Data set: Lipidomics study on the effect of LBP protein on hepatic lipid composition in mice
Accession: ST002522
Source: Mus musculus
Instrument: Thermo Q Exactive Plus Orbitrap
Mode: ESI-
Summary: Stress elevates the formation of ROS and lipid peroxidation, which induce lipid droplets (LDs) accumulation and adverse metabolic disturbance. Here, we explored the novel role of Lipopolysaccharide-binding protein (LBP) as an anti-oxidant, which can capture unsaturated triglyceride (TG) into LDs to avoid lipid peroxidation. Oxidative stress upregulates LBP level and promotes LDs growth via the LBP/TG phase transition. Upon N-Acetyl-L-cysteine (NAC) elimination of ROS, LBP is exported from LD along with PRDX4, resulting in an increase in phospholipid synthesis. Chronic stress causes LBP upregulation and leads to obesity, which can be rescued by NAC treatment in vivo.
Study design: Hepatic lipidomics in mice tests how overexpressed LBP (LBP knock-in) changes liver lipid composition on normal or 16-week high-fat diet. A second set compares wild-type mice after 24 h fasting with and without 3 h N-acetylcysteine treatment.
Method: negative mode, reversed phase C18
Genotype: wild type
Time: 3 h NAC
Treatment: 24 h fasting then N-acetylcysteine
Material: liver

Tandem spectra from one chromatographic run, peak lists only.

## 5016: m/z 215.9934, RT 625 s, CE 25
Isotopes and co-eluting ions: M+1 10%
215.9935 999
144.0082 24

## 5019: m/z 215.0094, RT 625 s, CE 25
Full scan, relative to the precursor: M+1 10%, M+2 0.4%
215.0094 999
214.9600 8
215.1279 7

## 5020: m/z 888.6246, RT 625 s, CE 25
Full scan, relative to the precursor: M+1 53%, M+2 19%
888.6238 999
222.1478 12
222.1758 5

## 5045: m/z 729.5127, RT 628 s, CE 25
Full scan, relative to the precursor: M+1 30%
255.2327 999
327.2309 258
144.9121 154
89.0232 121
101.0231 113
228.0853 112

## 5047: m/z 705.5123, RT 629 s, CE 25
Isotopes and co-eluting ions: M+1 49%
255.2326 999
256.2363 536
301.2075 502
301.2483 310
281.2479 209
280.7471 173
257.0723 163
155.1371 154

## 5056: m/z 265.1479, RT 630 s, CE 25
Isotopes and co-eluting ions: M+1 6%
265.1478 999
96.9591 50

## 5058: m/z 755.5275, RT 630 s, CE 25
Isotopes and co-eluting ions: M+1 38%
281.2481 999
279.2330 373
301.2304 339
332.2666 338
280.2375 282
327.2321 266
333.2711 221
197.2368 168
168.0613 160
398.1155 156
76.9843 148
460.1401 143

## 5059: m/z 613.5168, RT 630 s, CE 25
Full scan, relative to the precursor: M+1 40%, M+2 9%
301.2381 999
301.2019 774
481.3012 564
197.2350 483
402.7411 468

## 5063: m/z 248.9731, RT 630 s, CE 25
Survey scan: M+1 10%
248.9729 999
248.9112 9
249.0340 7

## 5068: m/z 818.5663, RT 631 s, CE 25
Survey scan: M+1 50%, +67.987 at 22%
355.2642 999
283.2645 637
818.5705 576
758.5723 452
281.2486 282
329.2485 262
255.2325 213
309.2800 150
295.2635 128
267.2333 122
311.2739 120
480.3078 119
269.2488 89
750.5442 83
331.2641 81
285.2576 65
327.2327 62
303.2317 60
140.0108 60
253.2180 34
257.2259 32
282.2522 27

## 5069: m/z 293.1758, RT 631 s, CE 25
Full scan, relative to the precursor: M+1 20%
236.1050 999
221.1543 753
293.1780 592
220.1467 223
193.1591 125
249.1865 79
236.0769 31

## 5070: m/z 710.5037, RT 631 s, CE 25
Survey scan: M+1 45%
115.9196 999
158.9746 662
301.2325 153
514.6003 95
425.6668 85
116.1172 75
191.0995 74

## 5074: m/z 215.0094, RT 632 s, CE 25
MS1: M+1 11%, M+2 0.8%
215.0093 999
215.1272 10
214.9600 8
215.0479 6
215.0579 5

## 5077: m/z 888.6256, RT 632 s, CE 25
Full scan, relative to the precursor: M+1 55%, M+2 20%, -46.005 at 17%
888.6240 999
279.2331 38
726.5482 35
222.1494 13
301.2101 12
464.3153 7
168.0598 6
301.2453 6
403.2606 5
283.2676 5

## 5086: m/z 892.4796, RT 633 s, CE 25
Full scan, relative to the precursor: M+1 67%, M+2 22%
892.4731 999
832.4366 479
546.2289 433
283.2659 342
874.4734 300
329.2491 226
196.8948 161
141.9595 130
196.0364 113
78.9577 106
327.2318 98
419.2549 97
179.8910 96
152.9944 88
564.2397 87
463.1531 82
832.6023 71
301.2332 67
544.2135 64
790.5305 62
205.9307 57
590.1980 55

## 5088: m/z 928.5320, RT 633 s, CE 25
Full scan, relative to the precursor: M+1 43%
792.5552 999
329.2484 762
283.2636 334
480.3087 116
301.2053 100
860.5383 99
285.2585 97
329.2888 65
301.2485 64
112.9847 52
664.1340 47
110.9433 42
303.2297 39
303.1129 38
125.0412 35

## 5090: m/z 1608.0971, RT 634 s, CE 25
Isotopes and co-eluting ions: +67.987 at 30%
329.2486 999
283.2641 586
793.5591 528
792.5557 479
330.2514 327
285.2586 202
284.2669 140
480.3088 129
301.2228 109
286.2611 60
78.9579 46
481.3144 44
196.0376 44
231.2128 43
508.2879 40
1443.3258 35
1455.0780 32
283.7232 31
412.9599 28
387.4207 28
914.2058 27
267.1768 27

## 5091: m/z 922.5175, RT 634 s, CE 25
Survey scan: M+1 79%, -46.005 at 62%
922.5126 999
564.2613 299
459.2079 160
298.0005 154
610.2459 143
301.2400 121
283.2646 89
329.2487 82
301.1990 73
112.9847 61
279.9914 58
413.2191 49
781.2305 40
285.2576 37
168.0622 36
327.2278 34
218.2592 34
155.8385 32
148.0208 32

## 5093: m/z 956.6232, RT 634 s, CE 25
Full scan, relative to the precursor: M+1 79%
331.2635 999
794.5770 968
956.6130 576
283.2650 442
301.2277 168
144.9074 131
922.8322 128
318.8537 125
430.7554 124
188.0239 116
287.7929 110

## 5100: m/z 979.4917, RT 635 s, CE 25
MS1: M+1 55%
529.2264 999
575.2207 414
621.2382 274
308.9714 201
887.4789 197
593.2419 193
301.2342 133
608.2289 127
473.2004 82
499.2073 82
196.0376 72
280.9775 65
301.1979 62
545.2029 59
680.0371 58
421.7537 52
501.1923 48

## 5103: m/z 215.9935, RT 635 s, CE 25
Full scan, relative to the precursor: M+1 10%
215.9933 999
144.0082 27

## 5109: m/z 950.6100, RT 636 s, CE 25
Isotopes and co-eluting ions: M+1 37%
112.9846 999
301.2378 29
822.6014 26
331.2627 25

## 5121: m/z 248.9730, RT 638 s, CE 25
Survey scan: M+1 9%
248.9730 999
249.0345 11
248.9113 6
249.0216 5

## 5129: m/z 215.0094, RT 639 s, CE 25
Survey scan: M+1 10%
215.0093 999
215.0590 10
215.1273 8
215.0482 5

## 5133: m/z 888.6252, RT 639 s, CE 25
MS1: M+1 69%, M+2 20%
888.6241 999
279.2328 14
222.1508 11
576.2313 10
550.2209 10
752.5536 9
303.2307 8
96.9588 8
301.2186 7
304.2346 7
549.2201 7
346.0533 5

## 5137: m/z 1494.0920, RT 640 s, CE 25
329.2486 999
793.5612 775
792.5577 756
281.2489 659
283.2635 569
700.5309 475
255.2324 431
701.5338 372
330.2539 349
285.2592 225
282.2526 209
480.3105 152
284.2687 120
303.2325 112
256.2361 108
140.0113 82
481.3110 76
462.2950 72
144.8984 68
452.1386 65
940.1904 64
279.2326 63

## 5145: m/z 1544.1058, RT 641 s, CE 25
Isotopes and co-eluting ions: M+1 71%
303.2325 999
792.5538 848
329.2483 846
750.5428 581
283.2641 406
464.3129 155
285.2599 144
480.3109 134
140.0112 59
301.2377 51
196.0379 50
446.3071 50
304.2379 46
301.2035 39
776.5511 39
329.2024 38
459.7121 38
329.2940 37
88.0614 33
86.6136 32
393.5155 31
364.6663 30

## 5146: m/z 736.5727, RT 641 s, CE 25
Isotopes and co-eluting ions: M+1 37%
736.5704 999
115.9197 63
124.0061 59
158.9748 59
226.9608 54
303.2343 37
301.2093 33
301.2409 23
301.3751 21
585.4414 20
539.7741 19

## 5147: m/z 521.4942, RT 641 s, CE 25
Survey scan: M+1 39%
521.4939 999
301.2099 53
461.0776 28
479.0920 26
398.7836 18

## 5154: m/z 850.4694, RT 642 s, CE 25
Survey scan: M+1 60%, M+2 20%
850.4657 999
327.2329 888
790.5594 689
255.2325 502
790.4172 356
303.2338 337
530.2349 315
832.4552 258
301.2203 246
283.2414 240
403.2607 213
480.3108 172
196.8947 158
782.5599 139
78.9580 114
141.9592 108
483.1257 85
179.8913 80
304.2361 77
488.2010 74
846.4362 67
528.2137 61

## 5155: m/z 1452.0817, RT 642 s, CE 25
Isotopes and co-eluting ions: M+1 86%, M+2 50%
303.2329 999
750.5446 675
700.5296 472
281.2482 448
255.2328 355
464.3156 141
301.2392 94
259.2429 60
301.1972 42
750.3926 40
446.3024 40
78.9578 31
418.2756 29
168.0601 26
436.2868 26
253.2198 25
553.3282 23
725.4811 22

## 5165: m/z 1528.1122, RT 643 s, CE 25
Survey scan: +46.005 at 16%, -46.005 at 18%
303.2326 999
329.2484 935
777.5623 542
776.5615 502
751.5485 426
750.5440 357
330.2520 280
304.2366 279
464.3146 239
301.2021 158
446.3052 123
301.2462 113
465.3178 65
259.2450 59
98.2845 54
156.0703 42
309.0233 41
395.5093 41
84.3417 40
153.4547 40
87.6659 39
85.4940 38

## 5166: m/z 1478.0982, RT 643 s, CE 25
281.2486 999
303.2333 752
329.2476 440
751.5513 403
750.5444 364
777.5680 331
776.5585 301
282.2522 286
727.5476 276
726.5434 274
304.2381 265
330.2521 202
464.3142 201
700.5279 194
255.2319 175
701.5307 146
465.3113 77
462.2970 68
435.0425 63
230.0421 63
256.2363 57
532.4825 56

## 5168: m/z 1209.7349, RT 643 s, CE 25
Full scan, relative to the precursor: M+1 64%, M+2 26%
152.9950 999
1209.7344 675
279.2332 433
433.2358 370
415.2274 223
719.4641 223
78.9578 188
457.2340 107
303.2335 101
695.4680 49
229.7829 47
439.2276 43
278.2303 41
797.4291 37
96.9685 36
717.3646 35

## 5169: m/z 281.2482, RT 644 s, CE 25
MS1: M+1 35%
281.2483 999
168.0596 24

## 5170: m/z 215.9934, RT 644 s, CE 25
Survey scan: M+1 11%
215.9933 999
144.0084 18

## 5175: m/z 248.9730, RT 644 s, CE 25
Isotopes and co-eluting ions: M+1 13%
248.9729 999
249.0349 10

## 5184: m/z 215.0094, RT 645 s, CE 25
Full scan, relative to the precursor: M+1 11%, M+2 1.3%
215.0092 999
215.1286 9
214.9607 7
215.0589 7

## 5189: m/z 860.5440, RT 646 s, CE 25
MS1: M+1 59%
329.2480 999
792.5560 865
283.2644 530
480.3083 154
285.2591 154
230.1423 69
580.3219 69
292.1539 56
392.1033 55
106.1173 52

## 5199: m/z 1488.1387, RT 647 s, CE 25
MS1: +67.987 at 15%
281.2485 999
726.5439 557
700.5283 109
255.2319 91
462.2988 71
301.2220 56
726.4035 39
444.2907 21
281.2848 21
281.2125 21
246.1914 20

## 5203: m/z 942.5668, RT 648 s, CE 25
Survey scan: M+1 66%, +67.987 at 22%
112.9846 999
180.9726 85
618.5690 58
283.2283 53
186.1636 51
109.9498 49
561.2898 47
430.8694 44
336.0430 44

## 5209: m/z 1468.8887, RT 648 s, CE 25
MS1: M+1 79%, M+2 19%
1468.8910 999
306.0832 703
87.0078 263
301.2267 172
158.0452 147
1161.7894 110
101.0234 67
262.0950 66
116.0340 61
247.7408 51
138.0928 50
218.0672 50
89.0233 49
202.0725 48
153.0181 46
154.0499 46
128.9738 44

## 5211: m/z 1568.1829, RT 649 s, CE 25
746.5708 999
255.2329 574
283.2646 273
301.2214 135
745.6131 123
744.6094 96
303.2335 65
806.5924 64
780.5566 54
422.8891 41
793.6484 40
78.3900 39
369.1072 39
103.2619 38
82.9521 38
108.6614 38
224.3526 38
623.1900 35
121.8522 35
152.5160 32

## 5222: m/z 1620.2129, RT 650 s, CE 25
772.5862 999
281.2484 754
283.2642 249
301.2384 76
255.2316 61
832.6048 58
309.2802 58
508.3426 44
301.1969 33
85.8427 28
772.4196 25
281.2126 23
773.5817 21

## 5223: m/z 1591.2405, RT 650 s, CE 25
743.6085 999
744.6118 899
772.5834 110
281.2491 107
168.0426 83
773.5945 78
283.2640 57
78.9580 45
769.6239 39
743.7634 39
770.6225 39
82.6227 37
301.2159 34
82.7343 32
255.2336 29
282.2529 27
227.3308 25

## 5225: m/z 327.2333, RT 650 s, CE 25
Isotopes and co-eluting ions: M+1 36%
283.2441 999
75.0075 367
99.9369 292
156.0432 265

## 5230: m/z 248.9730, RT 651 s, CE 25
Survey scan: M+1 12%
248.9730 999
249.0352 9
248.9119 6
249.1506 6

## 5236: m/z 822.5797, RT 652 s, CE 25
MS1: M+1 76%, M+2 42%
281.2484 999
772.5870 712
283.2643 413
331.2653 94
508.3414 67
329.2495 38
303.2330 34
281.2125 34
283.2047 26
255.2324 26
99.0945 24
199.1363 23
204.1272 22

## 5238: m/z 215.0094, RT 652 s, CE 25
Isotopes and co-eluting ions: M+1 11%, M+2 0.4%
215.0094 999
215.1281 10
214.9610 7
215.0590 7
215.0479 5
214.9700 5

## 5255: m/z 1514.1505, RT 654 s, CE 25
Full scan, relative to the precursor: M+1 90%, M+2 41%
279.2330 999
726.5448 726
281.2491 118
464.3158 84
226.4919 49
80.7271 29
301.2377 23
446.3040 22

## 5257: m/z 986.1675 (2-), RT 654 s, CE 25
279.2328 999
152.9949 333
174.9552 286
281.2491 238
986.1702 183
415.2249 164
905.5007 130
772.6082 127
87.6644 112
871.3469 111
1290.9126 101
209.5645 100
1817.1703 100
76.6744 99
591.4121 94
121.4887 86
177.7380 86

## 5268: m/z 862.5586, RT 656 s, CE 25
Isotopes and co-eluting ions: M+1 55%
331.2642 999
794.5703 607
283.2641 340
480.3112 71
726.5473 57
802.6470 53
279.2334 52
862.5649 47
301.2261 29
331.3105 28
331.2179 22
140.0112 22

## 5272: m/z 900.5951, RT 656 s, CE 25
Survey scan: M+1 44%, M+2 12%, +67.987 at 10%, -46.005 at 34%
112.9846 999
301.2324 32
281.2495 28

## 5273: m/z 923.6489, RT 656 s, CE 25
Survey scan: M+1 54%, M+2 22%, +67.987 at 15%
112.9846 999
795.6395 222
301.2275 33
152.9948 22
433.2344 21

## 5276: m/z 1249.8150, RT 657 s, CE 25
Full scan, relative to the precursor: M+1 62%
290.0880 999
1249.8156 723
87.0077 224
301.2279 141
126.0550 55
168.0656 48
142.0495 47
113.0237 46
101.0233 45
958.6972 43
138.8682 36
490.7245 36
168.7924 36
170.0457 33
138.0550 32
420.7896 31
142.0111 30

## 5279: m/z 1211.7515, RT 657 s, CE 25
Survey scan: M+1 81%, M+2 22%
152.9950 999
1211.7457 464
279.2327 462
433.2361 247
78.9579 177
415.2256 165
721.4864 164
305.2476 141
459.2502 135
695.4662 104
441.2415 43
171.0060 40
229.8281 35
783.5896 33
584.1443 28
695.3251 27
116.1125 25
76.0469 24

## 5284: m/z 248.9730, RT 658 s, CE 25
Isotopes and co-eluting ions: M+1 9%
248.9730 999
249.0357 11
249.1495 7
249.0215 5

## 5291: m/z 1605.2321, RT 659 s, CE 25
331.2633 999
795.5768 527
283.2648 518
794.5688 388
818.5726 360
332.2684 341
327.2347 242
1340.3323 203
1425.4346 196
530.7384 181
98.0747 171
78.6771 159
131.2819 158
79.9149 151

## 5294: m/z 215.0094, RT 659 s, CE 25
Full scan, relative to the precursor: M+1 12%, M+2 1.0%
215.0093 999
215.1277 10
215.0578 8
215.0484 6

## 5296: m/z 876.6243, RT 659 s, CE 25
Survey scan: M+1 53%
876.6243 999
281.2491 14
219.1485 12
301.2356 9
816.5557 8
327.2317 8
219.1749 7

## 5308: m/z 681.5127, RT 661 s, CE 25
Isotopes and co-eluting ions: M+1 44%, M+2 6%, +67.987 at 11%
255.2312 999
279.2320 797
587.0511 227
298.8808 187
110.9423 180
551.6681 178
408.8305 171
117.0355 171

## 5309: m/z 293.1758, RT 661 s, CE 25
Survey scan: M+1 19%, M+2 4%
236.1050 999
221.1543 696
293.1775 532
220.1463 163
193.1591 109
249.1845 65
236.0771 28
221.1293 24

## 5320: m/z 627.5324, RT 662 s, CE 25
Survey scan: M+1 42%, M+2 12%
301.2152 999
321.3600 342
296.2764 338
123.9040 308
